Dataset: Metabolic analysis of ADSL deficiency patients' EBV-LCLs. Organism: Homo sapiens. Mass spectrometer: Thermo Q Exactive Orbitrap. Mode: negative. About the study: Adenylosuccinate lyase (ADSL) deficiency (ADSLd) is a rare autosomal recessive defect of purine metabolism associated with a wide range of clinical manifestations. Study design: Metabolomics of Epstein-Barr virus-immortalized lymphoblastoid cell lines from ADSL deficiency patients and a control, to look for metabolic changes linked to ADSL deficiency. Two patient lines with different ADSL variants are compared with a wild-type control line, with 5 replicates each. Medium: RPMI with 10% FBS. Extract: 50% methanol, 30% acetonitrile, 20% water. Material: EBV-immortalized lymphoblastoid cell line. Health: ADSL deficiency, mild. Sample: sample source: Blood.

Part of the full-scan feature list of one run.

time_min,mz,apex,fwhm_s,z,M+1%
11.11,212.835,9.5e4,40,-,-
11.11,243.099,7.3e4,11,-,-
11.11,520.145,7.3e4,6,-,-
11.11,766.109,7.2e4,14,-,-
11.11,187.025,6.2e4,23,-,-
11.13,118.952,1.7e5,16,-,-
11.13,98.974,7.6e4,10,-,-
11.13,542.127,6.2e4,6,-,-
11.13,131.054,5.0e4,11,-,-
11.13,229.060,4.8e4,9,-,-
11.15,78.959,6.3e5,14,-,-
11.15,225.065,2.4e5,14,-,-
11.15,226.049,2.0e5,15,-,-
11.15,427.126,2.0e5,10,-,-
11.15,266.041,1.9e5,13,-,-
11.15,174.947,1.5e5,20,-,-
11.15,138.980,1.1e5,14,-,-
11.15,219.186,1.1e5,15,-,-
11.15,365.125,8.3e4,9,-,-
11.17,129.092,6.3e5,100,-,-
11.17,168.043,4.4e5,15,-,-
11.17,280.036,2.9e5,11,-,-
11.17,95.962,2.6e5,11,-,-
11.17,200.069,1.4e5,12,-,-
11.17,240.144,1.2e5,53,-,-
11.17,94.993,1.1e5,7,-,-
11.17,94.984,8.5e4,7,-,-
11.17,120.046,6.4e4,59,-,-
11.17,155.983,5.9e4,9,-,-
11.17,343.092,5.8e4,8,-,-
11.17,166.027,5.5e4,10,-,-
11.17,242.080,5.5e4,11,-,-
11.17,115.051,5.1e4,34,-,-
11.19,131.035,2.3e5,19,-,-
11.19,116.035,1.6e5,419,-,-
11.19,449.108,1.5e5,13,-,-
11.19,322.037,1.3e5,13,-,-
11.19,471.090,1.0e5,10,-,-
11.19,328.042,7.7e4,16,-,-
11.19,372.006,7.1e4,14,-,-
11.19,262.145,6.6e4,33,-,-
11.19,167.035,5.8e4,23,-,-
11.19,149.045,5.6e4,60,-,-
11.19,219.088,5.5e4,24,-,-
11.19,196.054,4.8e4,16,-,-
11.21,76.970,4.4e5,24,-,-
11.21,143.916,1.2e5,43,-,-
11.21,241.072,6.3e4,74,-,-
11.21,152.927,6.1e4,9,-,-
11.21,230.018,5.8e4,14,-,-
11.21,197.093,5.5e4,19,-,-
11.21,307.167,5.1e4,14,-,-
11.23,96.977,4.4e5,52,-,-
11.23,131.046,3.8e5,10,-,-
11.23,118.051,2.6e5,15,-,-
11.23,104.035,2.1e5,14,-,-
11.23,219.186,1.0e5,13,-,-
11.23,306.034,8.1e4,16,-,-
11.23,393.988,7.0e4,14,-,-
11.23,343.064,6.8e4,14,-,-
11.25,95.980,6.4e5,192,-,-
11.25,154.062,2.1e5,13,-,-
11.25,135.030,1.5e5,58,-,-
11.25,304.061,1.1e5,16,-,-
11.25,350.024,1.0e5,20,-,-
11.25,137.036,8.8e4,31,-,-
11.25,382.101,7.4e4,8,-,-
11.25,125.061,6.2e4,34,-,-
11.25,181.072,5.9e4,25,-,-
11.25,184.038,5.8e4,10,-,-
11.25,219.143,5.5e4,18,-,-
11.25,94.971,5.2e4,14,-,-
11.27,221.150,7.6e4,34,-,-
11.27,147.066,6.2e4,53,-,-
11.27,219.161,5.1e4,27,-,-
11.29,76.970,4.1e5,5,-,-
11.29,363.091,1.1e5,10,-,-
11.29,227.093,9.0e4,52,-,-
11.29,174.077,5.1e4,25,-,-
11.32,190.018,5.0e5,13,-,-
11.32,334.126,4.0e5,9,1,14
11.32,404.105,3.5e5,9,1,15
11.32,236.078,1.2e5,14,-,-
11.32,149.061,5.8e4,44,-,-
11.32,208.098,4.9e4,23,-,-
11.32,146.028,4.8e4,9,-,-
11.34,319.126,5.0e5,10,1,14
11.34,300.049,4.2e5,10,-,-
11.34,125.900,2.3e5,14,-,-
11.34,377.086,5.6e4,6,-,-
11.36,73.030,4.9e5,24,-,-
11.36,139.976,6.7e4,53,-,-
11.36,411.090,5.0e4,16,-,-
11.36,214.071,4.9e4,21,-,-
11.38,173.957,5.3e5,24,-,-
11.38,80.917,2.9e5,18,-,-
11.38,283.078,7.2e4,25,-,-
11.38,158.944,6.7e4,29,-,-
11.38,219.209,6.5e4,20,-,-
11.38,187.997,6.0e4,8,-,-
11.38,172.062,5.0e4,21,-,-
11.40,144.975,6.0e5,158,-,-
11.40,164.035,2.5e5,75,-,-
11.42,76.970,4.2e5,6,-,-
11.42,171.006,2.7e5,11,-,-
11.42,222.915,1.7e5,21,-,-
11.42,252.884,1.5e5,18,-,-
11.42,94.993,1.2e5,14,-,-
11.42,116.960,7.8e4,58,-,-
11.42,134.973,5.9e4,18,-,-
11.42,394.851,5.5e4,13,-,-
11.44,174.955,3.5e5,25,-,-
11.44,294.904,1.4e5,21,-,-
11.44,233.924,1.2e5,19,-,-
11.44,140.978,1.1e5,23,-,-
11.44,313.931,1.1e5,16,-,-
11.44,229.083,9.7e4,13,-,-
11.44,400.868,8.9e4,18,-,-
11.44,103.015,6.9e4,59,-,-
11.44,99.020,6.7e4,11,-,-
11.44,128.072,5.6e4,63,-,-
11.46,274.105,3.0e5,9,-,-
11.46,272.884,1.9e5,15,-,-
11.46,142.917,1.5e5,26,-,-
11.46,146.966,1.4e5,15,-,-
11.46,310.902,8.5e4,20,-,-
11.46,83.036,8.0e4,38,-,-
11.46,224.763,6.6e4,24,-,-
11.46,196.903,5.6e4,20,-,-
11.46,220.767,4.8e4,10,-,-
11.48,73.030,6.0e5,19,-,-
11.48,99.009,2.1e5,24,-,-
11.48,254.882,1.6e5,18,-,-
11.48,126.905,1.5e5,50,-,-
11.48,140.919,1.4e5,23,-,-
11.48,253.050,1.3e5,11,-,-
11.48,180.813,9.2e4,23,-,-
11.48,155.947,9.0e4,28,-,-
11.48,174.962,8.0e4,44,-,-
11.48,312.915,7.2e4,15,-,-
11.48,224.916,6.7e4,24,-,-
11.48,127.015,6.1e4,8,-,-
11.48,114.936,5.6e4,9,-,-
11.48,269.213,5.5e4,24,-,-
11.48,159.103,5.4e4,10,-,-
11.51,80.012,4.4e5,259,-,-
11.51,76.970,4.0e5,14,-,-
11.51,178.815,1.6e5,19,-,-
11.51,262.908,1.0e5,23,-,-
11.51,208.935,8.2e4,18,-,-
11.53,487.101,2.1e5,10,-,-
11.53,334.897,1.9e5,18,-,-
11.53,166.957,1.7e5,58,-,-
11.53,176.817,1.1e5,23,-,-
11.53,94.978,9.2e4,52,-,-
11.53,328.879,7.9e4,18,-,-
11.53,268.925,6.7e4,19,-,-
11.53,239.017,6.0e4,14,-,-
11.53,233.078,5.5e4,11,-,-
11.55,122.968,1.6e5,49,-,-
11.55,172.142,1.0e5,62,-,-
11.55,222.765,8.9e4,18,-,-
11.55,345.011,8.1e4,11,-,-
11.55,239.130,7.5e4,31,-,-
11.55,203.067,7.4e4,16,-,-
11.57,193.035,2.7e5,19,-,-
11.57,103.004,2.3e5,14,-,-
11.57,125.900,2.2e5,14,-,-
11.57,258.038,7.0e4,9,-,-
11.57,272.922,5.9e4,18,-,-
11.57,109.041,5.3e4,36,-,-
11.59,558.065,2.1e5,13,-,-
11.59,179.080,1.0e5,6,-,-
11.59,259.022,1.0e5,8,-,-
11.59,100.004,7.5e4,106,-,-
11.59,211.098,5.6e4,57,-,-
11.59,346.995,5.4e4,10,-,-
11.61,94.993,1.2e5,16,-,-
11.61,257.034,1.1e5,15,-,-
11.61,243.055,7.1e4,14,-,-
11.61,401.017,6.5e4,11,-,-
11.61,260.089,6.3e4,6,-,-
11.61,171.041,6.3e4,10,-,-
11.61,180.958,5.5e4,16,-,-
11.61,269.088,5.4e4,9,-,-
11.61,170.090,4.9e4,15,-,-
11.61,239.034,4.8e4,6,-,-
11.63,134.047,5.3e5,47,-,-
11.63,168.991,3.3e5,11,-,-
11.63,241.031,2.8e5,10,-,-
11.63,278.982,1.4e5,14,-,-
11.63,245.028,1.3e5,13,-,-
11.63,307.003,1.2e5,10,-,-
11.63,285.021,9.5e4,11,-,-
11.63,131.071,9.1e4,53,-,-
11.63,140.986,8.0e4,54,-,-
11.63,92.026,7.9e4,13,-,-
11.63,269.103,6.9e4,44,-,-
11.63,154.051,6.5e4,14,-,-
11.63,298.115,5.4e4,11,-,-
11.63,109.030,4.8e4,40,-,-
11.65,201.038,5.5e5,11,-,-
11.65,349.162,3.9e5,14,1,17
11.65,263.039,3.3e5,11,-,-
11.65,125.024,2.1e5,15,-,-
11.65,219.049,1.8e5,9,-,-
11.65,235.014,1.5e5,11,-,-
11.65,141.019,1.4e5,14,-,-
11.65,159.030,1.2e5,19,-,-
11.65,239.077,1.2e5,13,-,-
11.65,313.045,8.4e4,8,-,-
11.65,97.030,7.5e4,37,-,-
11.65,257.103,5.8e4,24,-,-
11.65,108.046,5.5e4,14,-,-
11.65,206.067,5.3e4,15,-,-
11.67,258.982,6.2e5,16,-,-
11.67,260.980,5.8e5,16,-,-
11.67,650.040,4.5e5,10,1,20
11.67,417.189,4.1e5,13,1,27
11.67,392.566,3.6e5,8,-,-
11.67,225.062,3.6e5,11,-,-
11.67,222.062,2.3e5,14,-,-
11.67,221.012,2.2e5,14,-,-
11.67,639.048,1.7e5,9,2,42
11.67,672.021,1.5e5,11,-,-
11.67,219.164,1.1e5,48,-,-
11.67,223.046,7.1e4,15,-,-
11.67,389.517,6.1e4,5,-,-
11.67,209.067,5.8e4,38,-,-
11.67,255.088,5.7e4,30,-,-
11.67,283.119,5.6e4,11,-,-
11.67,158.046,5.6e4,16,-,-
11.67,186.077,5.5e4,37,-,-
11.67,223.109,5.0e4,21,-,-
11.69,239.023,2.0e5,15,-,-
11.69,191.056,1.8e5,98,-,-
11.69,179.043,1.0e5,9,-,-
11.69,628.559,9.4e4,8,-,-
11.69,124.007,8.6e4,19,-,-
11.69,220.083,8.5e4,21,-,-
11.69,644.024,6.8e4,9,-,-
11.69,712.040,6.4e4,8,-,-
11.69,116.935,5.3e4,38,-,-
11.69,299.015,5.0e4,9,-,-
11.71,210.029,4.5e5,9,-,-
11.71,136.991,2.3e5,10,-,-
11.71,293.176,1.6e5,77,-,-
11.71,199.007,1.4e5,25,-,-
11.71,177.040,1.4e5,29,-,-
11.71,273.038,8.4e4,14,-,-
11.71,661.030,7.8e4,8,-,-
11.71,221.067,6.7e4,23,-,-
11.71,317.001,6.5e4,11,-,-
11.71,494.048,6.4e4,5,-,-
11.71,756.004,6.2e4,11,-,-
11.71,245.067,5.2e4,13,-,-
11.71,170.046,5.2e4,20,-,-
11.71,233.067,4.9e4,19,-,-
11.71,139.076,4.8e4,9,-,-
11.71,281.140,4.8e4,23,-,-
11.74,125.900,2.0e5,15,-,-
11.74,78.959,1.3e5,26,-,-
11.74,219.167,8.2e4,8,-,-
11.74,411.090,6.2e4,15,-,-
11.74,232.011,6.1e4,9,-,-
11.74,307.167,5.3e4,19,-,-
11.74,227.056,5.1e4,14,-,-
11.76,163.061,1.3e5,77,-,-
11.76,207.087,8.1e4,23,-,-
11.76,196.867,7.5e4,23,-,-
11.78,202.072,1.3e5,28,-,-
11.78,134.961,9.7e4,60,-,-
11.78,207.051,7.9e4,58,-,-
11.78,219.210,4.9e4,16,-,-
11.82,73.030,4.5e5,9,-,-
11.82,117.929,9.7e4,19,-,-
11.82,219.186,8.4e4,8,-,-
11.82,197.082,5.2e4,24,-,-
11.82,211.061,5.2e4,29,-,-
11.84,613.141,3.2e5,10,1,26
11.84,184.968,2.8e5,49,-,-
11.84,178.815,1.6e5,16,-,-
11.84,252.884,1.6e5,15,-,-
11.84,86.025,1.4e5,86,-,-
11.84,74.994,8.8e4,55,-,-
11.84,132.868,8.4e4,13,-,-
11.84,134.865,5.2e4,32,-,-
11.84,140.966,5.0e4,9,-,-
11.86,228.932,4.7e5,14,-,-
11.86,100.041,3.2e5,435,-,-
11.86,156.943,2.6e5,47,-,-
11.86,294.904,1.8e5,15,-,-
11.86,400.868,1.1e5,11,-,-
11.86,176.817,9.8e4,16,-,-
11.86,234.922,7.0e4,19,-,-
11.88,162.960,5.8e5,15,-,-
11.88,76.970,3.8e5,11,-,-
11.88,334.897,1.7e5,13,-,-
11.88,222.915,1.6e5,16,-,-
11.88,313.931,1.5e5,13,-,-
11.88,206.950,1.4e5,16,-,-
11.88,312.915,9.0e4,13,-,-
11.88,268.925,8.4e4,11,-,-
11.88,224.763,8.1e4,13,-,-
11.88,180.813,7.9e4,13,-,-
11.88,118.918,7.0e4,20,-,-
11.88,273.883,5.8e4,16,-,-
11.88,204.913,5.7e4,10,-,-
11.88,148.040,5.1e4,15,-,-
11.88,167.071,5.1e4,73,-,-
11.90,144.975,6.4e5,5,-,-
11.90,347.040,5.8e5,9,1,11
11.90,78.919,2.9e5,28,-,-
11.90,195.906,2.6e5,19,-,-
11.90,188.939,2.2e5,16,-,-
11.90,146.966,2.0e5,9,-,-
11.90,254.882,1.6e5,16,-,-
11.90,262.908,1.2e5,11,-,-
11.90,328.879,9.0e4,13,-,-
11.90,94.993,8.9e4,5,-,-
11.90,310.902,8.6e4,14,-,-
11.90,369.022,6.3e4,6,-,-
11.90,169.123,6.2e4,15,-,-
11.90,244.906,5.0e4,11,-,-
11.93,235.954,2.8e5,16,-,-
11.93,94.984,9.5e4,18,-,-
11.93,222.765,8.6e4,15,-,-
11.93,196.903,8.4e4,15,-,-
11.95,80.917,3.2e5,30,-,-
11.95,272.883,2.7e5,14,-,-
11.95,140.919,1.6e5,15,-,-
11.95,192.911,8.7e4,18,-,-
11.95,94.971,6.4e4,9,-,-
11.95,219.143,5.5e4,13,-,-
11.95,311.114,5.1e4,6,-,-
11.97,140.012,5.1e5,13,-,-
11.97,264.908,1.4e5,8,-,-
11.97,143.916,8.0e4,16,-,-
11.97,355.042,6.6e4,6,-,-
11.97,330.880,5.2e4,5,-,-
11.97,370.873,5.1e4,8,-,-
11.97,208.098,5.0e4,14,-,-
11.99,224.916,2.4e5,6,-,-
11.99,142.917,1.8e5,16,-,-
11.99,260.892,1.5e5,8,-,-
11.99,140.035,1.1e5,23,-,-
11.99,175.025,7.7e4,6,-,-
11.99,258.891,6.8e4,5,-,-
12.01,252.925,3.2e5,5,-,-
12.01,172.025,1.7e5,8,-,-
12.01,111.009,1.3e5,6,-,-
12.01,358.870,1.1e5,5,-,-
12.01,192.920,8.3e4,9,-,-
12.01,163.025,6.7e4,5,-,-
12.01,184.025,5.1e4,9,-,-
12.03,336.888,2.4e5,9,-,-
12.03,456.847,1.3e5,5,-,-
12.03,168.981,1.1e5,6,-,-
12.03,272.948,1.0e5,4,-,-
12.03,182.997,6.6e4,8,-,-
12.03,96.046,5.4e4,4,-,-
12.05,87.009,3.9e5,60,-,-
12.05,178.884,2.5e5,6,-,-
12.05,448.005,2.4e5,6,-,-
12.05,229.012,2.1e5,11,-,-
12.05,133.028,1.4e5,13,-,-
12.05,554.825,1.4e5,5,-,-
12.05,219.186,1.0e5,37,-,-
12.05,198.899,8.4e4,8,-,-
12.05,652.801,7.1e4,6,-,-
12.09,322.045,3.9e5,10,-,-
12.09,132.997,3.8e5,8,-,-
12.09,133.004,1.3e5,8,-,-
12.09,621.977,1.1e5,11,-,-
12.09,137.024,9.6e4,31,-,-
12.11,71.014,4.8e5,8,-,-
12.11,96.943,1.8e5,9,-,-
12.11,275.022,1.3e5,6,-,-
12.11,643.958,1.1e5,9,-,-
12.14,524.000,6.5e5,15,1,23
12.14,331.948,1.6e5,7,-,-
12.14,72.993,1.4e5,10,-,-
12.14,545.982,1.3e5,8,-,-
12.16,169.850,4.6e5,209,-,-
12.16,328.969,6.4e4,18,-,-
12.16,138.971,5.5e4,10,-,-
12.16,654.765,5.2e4,13,-,-
12.18,98.025,4.6e5,30,-,-
12.18,115.040,4.4e5,40,-,-
12.18,178.940,3.4e5,25,-,-
12.20,510.860,6.1e5,30,-,-
12.20,610.801,6.0e5,23,-,-
12.20,180.952,5.4e5,44,-,-
12.20,259.022,5.2e5,13,-,-
12.20,586.855,3.2e5,14,-,-
12.20,133.033,3.0e5,11,-,-
12.20,706.814,2.1e5,16,-,-
12.20,632.782,2.1e5,11,-,-
12.20,94.030,1.2e5,8,-,-
12.20,252.973,1.0e5,9,-,-
